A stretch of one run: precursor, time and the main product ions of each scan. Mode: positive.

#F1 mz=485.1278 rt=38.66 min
+++ [50-100%]: 223.0626, 225.0618, 283.0471, 299.0621, 301.0616, 445.2677 | ++ [10-50%]: 176.9930, 224.0670, 226.0531, 228.0357, 265.0240, 285.0384, 302.0584, 483.3591

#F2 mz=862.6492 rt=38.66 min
+++ [50-100%]: 520.5091 | ++ [10-50%]: 264.2694, 502.4994, 521.5131, 522.5148 | + [0-10%]: 265.2715, 282.2783, 490.4982, 503.4995, 504.5104, 682.5592, 844.6161, 845.6199

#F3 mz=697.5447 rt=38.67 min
+++ [50-100%]: 638.4521 | ++ [10-50%]: 146.9812, 184.0745, 311.2941, 339.2891, 514.4589, 515.4602, 639.4561 | + [0-10%]: 164.0063, 167.1488, 206.0560, 364.2627, 492.4881, 515.3690

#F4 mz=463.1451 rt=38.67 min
+++ [50-100%]: 223.0643, 225.0430, 281.0511, 299.0619 | ++ [10-50%]: 149.0466, 207.0326, 208.0329, 226.0462, 282.0536, 285.0116, 300.0625, 301.0584 | + [0-10%]: 227.0391, 355.0690

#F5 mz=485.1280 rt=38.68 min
+++ [50-100%]: 223.0627, 225.0450, 225.0607, 283.0490, 300.0583, 301.0638 | ++ [10-50%]: 120.9704, 226.0424, 227.0514, 281.0535, 288.0089, 299.0592, 357.0781, 445.2650

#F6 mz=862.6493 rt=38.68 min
+++ [50-100%]: 520.5092 | ++ [10-50%]: 264.2686, 502.4980, 521.5116 | + [0-10%]: 252.2691, 265.2726, 282.2764, 503.4991, 522.5157, 844.6148, 845.6167

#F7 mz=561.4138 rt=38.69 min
+++ [50-100%]: 250.2538, 305.2544, 313.1902, 371.0254, 387.2171, 390.4396, 501.3615, 523.3024, 559.3346 | ++ [10-50%]: 559.1816

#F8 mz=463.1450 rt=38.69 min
+++ [50-100%]: 223.0641, 225.0444, 299.0625 | ++ [10-50%]: 149.0457, 167.0560, 207.0332, 208.0346, 224.0645, 226.0435, 281.0520, 282.0525, 285.0120, 300.0616, 301.0609

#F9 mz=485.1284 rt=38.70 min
+++ [50-100%]: 223.0607, 225.0440, 226.0480, 227.0372, 299.0606, 301.0603 | ++ [10-50%]: 207.0320, 224.0610, 225.0676, 283.0492, 303.0620, 399.9603, 445.2729, 483.1435

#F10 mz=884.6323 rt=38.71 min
+++ [50-100%]: 133.0847, 268.0686, 421.2292, 439.2949, 455.1956, 486.1165, 724.5532, 776.7663, 881.0031, 882.5645

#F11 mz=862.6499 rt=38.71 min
+++ [50-100%]: 520.5089 | ++ [10-50%]: 264.2686, 502.4979, 521.5135 | + [0-10%]: 265.2716, 282.2798, 490.4974, 503.5007, 504.5138, 522.5156, 844.6152

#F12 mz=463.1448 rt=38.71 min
+++ [50-100%]: 223.0655, 225.0437, 299.0619 | ++ [10-50%]: 149.0446, 207.0332, 224.0636, 226.0435, 267.0006, 281.0516, 285.0094, 300.0631, 301.0616 | + [0-10%]: 227.0339, 282.0526

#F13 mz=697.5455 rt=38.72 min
+++ [50-100%]: 514.4597, 638.4525, 639.4542 | ++ [10-50%]: 146.9824, 184.0727, 311.3044, 339.2902, 492.4864, 515.4636, 516.4664, 640.4635 | + [0-10%]: 185.1436, 612.3202, 639.3525

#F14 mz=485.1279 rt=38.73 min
+++ [50-100%]: 207.0365, 209.0304, 223.0631, 224.0773, 225.0615, 283.0505, 301.0600, 357.0691 | ++ [10-50%]: 226.0469, 287.0062, 299.0657, 300.0632, 385.3021, 429.3055

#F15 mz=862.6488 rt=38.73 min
+++ [50-100%]: 520.5078 | ++ [10-50%]: 264.2687, 502.4977, 521.5135 | + [0-10%]: 265.2714, 282.2790, 490.4952, 503.5038, 522.5161, 844.6147, 845.6201

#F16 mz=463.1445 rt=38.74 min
+++ [50-100%]: 223.0643, 225.0434, 299.0616 | ++ [10-50%]: 149.0450, 207.0324, 224.0650, 226.0431, 227.0416, 281.0501, 285.0110, 300.0636, 301.0596 | + [0-10%]: 167.0567, 286.0083

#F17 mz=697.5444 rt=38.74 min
+++ [50-100%]: 514.4591, 638.4525 | ++ [10-50%]: 146.9824, 184.0731, 310.2784, 311.2912, 339.2883, 515.4672, 639.4539, 640.4572 | + [0-10%]: 309.2786, 364.2662, 640.4984, 695.6355

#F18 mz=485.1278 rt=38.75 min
+++ [50-100%]: 223.0632, 224.0641, 225.0479, 227.0421, 283.0499, 299.0588, 300.0556, 301.0612 | ++ [10-50%]: 209.0274, 302.0594, 303.0592, 422.6908, 441.3033, 443.1616

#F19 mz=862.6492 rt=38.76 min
+++ [50-100%]: 520.5087 | ++ [10-50%]: 264.2689, 502.4986, 521.5115 | + [0-10%]: 252.2680, 265.2720, 282.2799, 490.4983, 503.5016, 522.5146, 844.6094, 845.6124

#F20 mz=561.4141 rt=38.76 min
+++ [50-100%]: 121.1081, 165.0987, 186.0887, 188.1038, 298.3087, 309.2022, 558.4135, 559.3303 | ++ [10-50%]: 133.0800, 176.9952, 292.1792, 305.1185, 329.2122, 421.3634

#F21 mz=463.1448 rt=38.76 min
+++ [50-100%]: 223.0632, 225.0434, 299.0622 | ++ [10-50%]: 149.0443, 207.0319, 224.0630, 226.0424, 227.0410, 281.0515, 285.0089, 300.0649, 301.0607 | + [0-10%]: 266.9973, 283.0464

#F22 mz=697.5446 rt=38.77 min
+++ [50-100%]: 514.4589, 638.4523 | ++ [10-50%]: 146.9810, 184.0736, 309.2796, 311.2923, 339.2885, 515.4630, 639.4608, 640.4547, 694.6399 | + [0-10%]: 364.3023, 514.1282, 639.3855

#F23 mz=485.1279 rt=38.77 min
+++ [50-100%]: 224.0654, 225.0622 | ++ [10-50%]: 109.1015, 223.0653, 226.0428, 226.0648, 273.9795, 277.1643, 286.0081, 292.8776, 299.0670, 301.0617, 303.0594, 455.3314

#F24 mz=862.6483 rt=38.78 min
+++ [50-100%]: 520.5087 | ++ [10-50%]: 264.2683, 502.4986, 521.5124 | + [0-10%]: 265.2710, 282.2790, 503.5008, 522.5124, 682.5601, 844.6130

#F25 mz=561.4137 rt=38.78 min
+++ [50-100%]: 177.1302, 207.1168, 226.9506, 253.1081, 261.2200, 292.1854, 446.2141, 474.4703, 526.3218, 532.4973, 559.3380

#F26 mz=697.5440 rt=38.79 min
+++ [50-100%]: 514.4592, 638.4509, 639.4570 | ++ [10-50%]: 146.9828, 184.0714, 226.9555, 264.2681, 309.2754, 311.2974, 339.2896, 492.4756, 515.4614, 640.4514, 694.6357

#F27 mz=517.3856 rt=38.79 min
+++ [50-100%]: 176.9945, 177.1183, 255.1047, 264.2642, 331.2497, 370.3018, 392.3194, 472.3248, 495.4582 | ++ [10-50%]: 282.2880, 289.1571, 459.2401, 471.2839, 515.2833

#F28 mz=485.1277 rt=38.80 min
+++ [50-100%]: 223.0647, 225.0622, 301.0640, 445.2663 | ++ [10-50%]: 175.0699, 224.0642, 227.0481, 283.0496, 287.0136, 300.0623, 302.0576, 315.1461, 429.3103, 458.7787

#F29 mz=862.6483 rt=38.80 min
+++ [50-100%]: 520.5099 | ++ [10-50%]: 264.2690, 502.4988, 521.5115 | + [0-10%]: 265.2725, 266.2804, 282.2795, 490.4966, 503.5045, 504.5113, 522.5166, 844.6133, 845.6238

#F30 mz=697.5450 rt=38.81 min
+++ [50-100%]: 514.4579, 638.4532 | ++ [10-50%]: 146.9811, 184.0715, 226.9512, 309.2809, 310.2819, 311.2962, 339.2902, 492.4698, 515.4658, 639.4595, 640.4537 | + [0-10%]: 219.2200

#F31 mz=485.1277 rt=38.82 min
+++ [50-100%]: 223.0646, 224.0656, 225.0505, 227.0421, 283.0563, 284.0480, 299.0568, 301.0571 | ++ [10-50%]: 259.1310, 283.0169, 285.0441, 287.0028, 302.0947, 445.2728

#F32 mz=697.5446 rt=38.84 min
+++ [50-100%]: 514.4617, 638.4526 | ++ [10-50%]: 146.9797, 309.2760, 311.2940, 339.2887, 515.4621, 639.4614 | + [0-10%]: 163.1505, 226.9524, 492.4829, 515.3764, 561.5171, 640.4625

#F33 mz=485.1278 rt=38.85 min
+++ [50-100%]: 223.0662, 225.0604, 226.0393, 226.0660, 227.0405, 239.9302, 299.0610, 300.0609, 301.0583 | ++ [10-50%]: 176.9953, 283.0492, 298.0789, 365.3048, 427.2691

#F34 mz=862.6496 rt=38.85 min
+++ [50-100%]: 520.5086 | ++ [10-50%]: 264.2686, 265.2720, 502.4984, 521.5121 | + [0-10%]: 282.2793, 490.4959, 503.5029, 504.5066, 522.5151, 844.6108

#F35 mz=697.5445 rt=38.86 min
+++ [50-100%]: 514.4570, 638.4536 | ++ [10-50%]: 146.9808, 309.2783, 310.2859, 311.2945, 339.2887, 515.4642, 639.4587 | + [0-10%]: 184.0767, 312.2990, 399.2131, 515.3560, 640.4437

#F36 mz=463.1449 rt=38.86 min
+++ [50-100%]: 223.0634, 225.0436, 299.0610 | ++ [10-50%]: 149.0440, 207.0326, 208.0345, 224.0637, 226.0441, 281.0507, 282.0515, 285.0097, 300.0633, 355.0694 | + [0-10%]: 301.0571

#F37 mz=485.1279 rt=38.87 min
+++ [50-100%]: 176.9928, 223.0652, 225.0481, 281.0471, 299.0630, 300.0645, 301.0609, 357.0668, 365.3034, 480.5615 | ++ [10-50%]: 120.8567, 283.0475, 421.8090, 451.9652

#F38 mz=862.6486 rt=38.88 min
+++ [50-100%]: 520.5088 | ++ [10-50%]: 264.2694, 502.4980, 521.5121 | + [0-10%]: 265.2716, 282.2775, 490.4945, 503.5013, 504.5089, 522.5132, 844.6207

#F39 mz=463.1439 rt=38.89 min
+++ [50-100%]: 223.0643, 225.0444, 299.0635 | ++ [10-50%]: 149.0451, 207.0334, 224.0632, 226.0435, 281.0520, 282.0517, 285.0115, 300.0631, 301.0638 | + [0-10%]: 227.0410, 355.0733

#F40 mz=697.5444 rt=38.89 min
+++ [50-100%]: 514.4600, 638.4529 | ++ [10-50%]: 146.9839, 184.0738, 309.2811, 311.2937, 312.2937, 339.2864, 515.4659, 639.4556, 694.6381 | + [0-10%]: 364.2639, 492.4734, 640.4581

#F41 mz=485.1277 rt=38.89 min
+++ [50-100%]: 223.0637, 225.0589, 301.0648 | ++ [10-50%]: 151.0415, 207.0351, 224.0674, 225.0512, 227.0400, 271.1799, 282.0508, 283.0728, 300.0715, 445.2664, 483.1481

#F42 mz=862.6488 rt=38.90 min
+++ [50-100%]: 520.5089 | ++ [10-50%]: 264.2688, 265.2715, 502.4992, 521.5139 | + [0-10%]: 282.2793, 490.4961, 503.5041, 522.5151, 538.5208, 844.6141

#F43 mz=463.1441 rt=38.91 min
+++ [50-100%]: 223.0642, 225.0433, 299.0630 | ++ [10-50%]: 207.0339, 224.0651, 226.0438, 281.0523, 282.0519, 285.0096, 300.0629, 301.0612 | + [0-10%]: 149.0456, 167.0549, 355.0706

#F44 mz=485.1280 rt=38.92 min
+++ [50-100%]: 176.9910, 223.0671, 224.0634, 225.0615, 284.0489, 300.0636, 301.0601, 302.0565, 357.0704, 411.0821 | ++ [10-50%]: 120.9639, 210.0307, 292.1195, 445.2661

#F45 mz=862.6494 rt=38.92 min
+++ [50-100%]: 520.5088 | ++ [10-50%]: 264.2690, 265.2714, 502.4985, 521.5130 | + [0-10%]: 282.2784, 490.4961, 503.4987, 522.5182, 844.6143, 845.6248

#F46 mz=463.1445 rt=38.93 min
+++ [50-100%]: 223.0649, 225.0440, 299.0623 | ++ [10-50%]: 149.0457, 207.0324, 224.0649, 226.0446, 281.0506, 282.0507, 285.0106, 300.0641, 301.0605 | + [0-10%]: 227.0390, 267.0006

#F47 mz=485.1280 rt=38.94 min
+++ [50-100%]: 223.0652, 225.0623, 226.0598, 283.0514, 301.0580, 302.0494 | ++ [10-50%]: 207.0424, 227.0418, 282.0535, 287.0076, 302.0686, 414.2320, 445.2596, 483.1525

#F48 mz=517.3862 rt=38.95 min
+++ [50-100%]: 104.1076, 106.9533, 123.0411, 145.0675, 147.0521, 166.0941, 177.1038, 282.1246, 361.9821, 461.2942, 461.3241, 471.2759, 497.7841, 515.3122

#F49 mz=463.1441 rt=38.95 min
+++ [50-100%]: 223.0642, 225.0435, 299.0622 | ++ [10-50%]: 149.0450, 207.0329, 224.0645, 226.0443, 281.0517, 282.0528, 285.0108, 300.0625, 301.0593, 355.0693 | + [0-10%]: 208.0363

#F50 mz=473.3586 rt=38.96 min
+++ [50-100%]: 236.2399, 315.1506 | ++ [10-50%]: 173.0187, 193.0993, 203.1871, 233.1485, 237.2249, 260.0856, 283.2477, 318.1706, 401.2416, 413.2938, 466.6901, 471.2805

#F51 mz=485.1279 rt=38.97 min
+++ [50-100%]: 223.0643, 225.0617, 301.0607 | ++ [10-50%]: 176.9901, 224.0673, 226.0448, 227.0569, 283.0539, 287.0089, 362.8943, 409.0087, 460.8247, 483.1387, 483.5644

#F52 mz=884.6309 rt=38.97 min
+++ [50-100%]: 335.2238, 351.2300, 421.2318, 521.5073, 540.1171, 639.4263, 726.5615, 742.6188

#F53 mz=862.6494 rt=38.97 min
+++ [50-100%]: 520.5093 | ++ [10-50%]: 264.2681, 502.4974, 521.5117 | + [0-10%]: 252.2658, 265.2720, 282.2795, 490.4987, 503.5019, 522.5165, 538.5196, 844.6130

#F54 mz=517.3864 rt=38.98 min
+++ [50-100%]: 133.0865, 175.1277, 252.2738, 256.2650, 259.0830, 264.2686, 305.2369, 313.2710, 468.5388, 471.2906, 478.7673, 515.3741 | ++ [10-50%]: 135.1130, 151.0765

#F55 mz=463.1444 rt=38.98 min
+++ [50-100%]: 223.0641, 225.0437, 299.0623 | ++ [10-50%]: 207.0327, 226.0432, 281.0512, 285.0090, 300.0618, 301.0584 | + [0-10%]: 149.0455, 224.0650, 266.9999, 297.0851, 355.0708

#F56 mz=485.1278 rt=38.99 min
+++ [50-100%]: 223.0611, 226.0522, 227.0406, 300.0607, 301.0667, 302.0652 | ++ [10-50%]: 207.0273, 219.1786, 222.9503, 225.0645, 282.0498, 283.0488, 324.3710, 483.1605

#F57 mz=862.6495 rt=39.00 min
+++ [50-100%]: 520.5085 | ++ [10-50%]: 264.2690, 502.4976, 521.5136 | + [0-10%]: 265.2708, 282.2776, 503.4999, 522.5169, 844.6183

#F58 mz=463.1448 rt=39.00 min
+++ [50-100%]: 223.0639, 225.0442, 299.0622 | ++ [10-50%]: 149.0453, 207.0323, 224.0684, 226.0438, 227.0394, 266.9992, 281.0517, 282.0529, 285.0092, 300.0637, 301.0609

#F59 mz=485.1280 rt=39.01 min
+++ [50-100%]: 224.0694, 225.0653, 226.0623, 227.0366, 288.0021, 301.0601, 302.0673, 427.2710 | ++ [10-50%]: 117.0041, 209.0325, 224.0412, 284.8058, 299.0636, 455.3866

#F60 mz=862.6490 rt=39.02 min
+++ [50-100%]: 520.5088 | ++ [10-50%]: 264.2694, 265.2721, 502.4982, 521.5120 | + [0-10%]: 282.2801, 503.4994, 522.5166, 844.6140, 845.6132

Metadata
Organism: Homo sapiens
Acquired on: maXis
Method: maXis instrument, HPLC
Clinical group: cystic fibrosis
Material: sputum
Title: CF sputum HPLC CF v non-CF maxis
Accession: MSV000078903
